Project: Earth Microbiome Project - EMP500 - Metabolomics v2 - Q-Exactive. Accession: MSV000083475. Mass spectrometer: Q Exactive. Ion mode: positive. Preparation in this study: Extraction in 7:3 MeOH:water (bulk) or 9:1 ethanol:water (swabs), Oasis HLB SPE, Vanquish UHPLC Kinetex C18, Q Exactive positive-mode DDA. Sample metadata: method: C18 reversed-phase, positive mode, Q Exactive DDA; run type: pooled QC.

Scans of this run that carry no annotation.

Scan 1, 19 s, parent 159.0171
58.9538 (Intensität 8), 98.9753 (Intensität 2),
99.9798 (Intensität 10), 117.9904 (Intensität 100),
131.0191 (Intensität 3), 136.0010 (Intensität 80),
141.0062 (Intensität 6), 159.0148 (Intensität 4)

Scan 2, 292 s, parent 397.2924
162.1356 (Intensität 6), 179.8776 (Intensität 7),
285.0396 (Intensität 9), 339.0473 (Intensität 10),
397.2923 (Intensität 100)

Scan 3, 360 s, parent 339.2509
62.9820 (Intensität 4), 285.0406 (Intensität 30),
303.0514 (Intensität 7), 339.2505 (Intensität 100)

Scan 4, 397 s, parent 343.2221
105.0335 (Intensität 62), 163.0753 (Intensität 100),
295.1952 (Intensität 2), 343.2217 (Intensität 28)

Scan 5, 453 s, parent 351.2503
70.0654 (Intensität 100), 109.9780 (Intensität 5),
112.0868 (Intensität 41), 351.2500 (Intensität 66)

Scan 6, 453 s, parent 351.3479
70.0654 (Intensität 100), 79.9541 (Intensität 5),
112.0868 (Intensität 43)

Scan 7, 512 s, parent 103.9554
58.0655 (Intensität 10), 60.0810 (Intensität 4),
62.9294 (Intensität 100), 103.9552 (Intensität 3)

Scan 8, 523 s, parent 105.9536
63.0860 (Intensität 5), 64.9276 (Intensität 100),
65.0264 (Intensität 19), 66.0342 (Intensität 8)

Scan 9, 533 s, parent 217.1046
50.9770 (Intensität 4), 80.9480 (Intensität 100),
90.9767 (Intensität 30), 217.1046 (Intensität 57)

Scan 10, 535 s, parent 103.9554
58.0656 (Intensität 8), 60.0812 (Intensität 4),
62.9294 (Intensität 100), 91.8694 (Intensität 2)

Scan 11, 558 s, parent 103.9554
58.0382 (Intensität 3), 58.0658 (Intensität 7),
62.9294 (Intensität 100)

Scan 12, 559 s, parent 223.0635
59.2347 (Intensität 52), 128.5243 (Intensität 67),
135.7294 (Intensität 66), 170.8263 (Intensität 65),
195.3203 (Intensität 60), 209.0443 (Intensität 69),
223.0634 (Intensität 100)
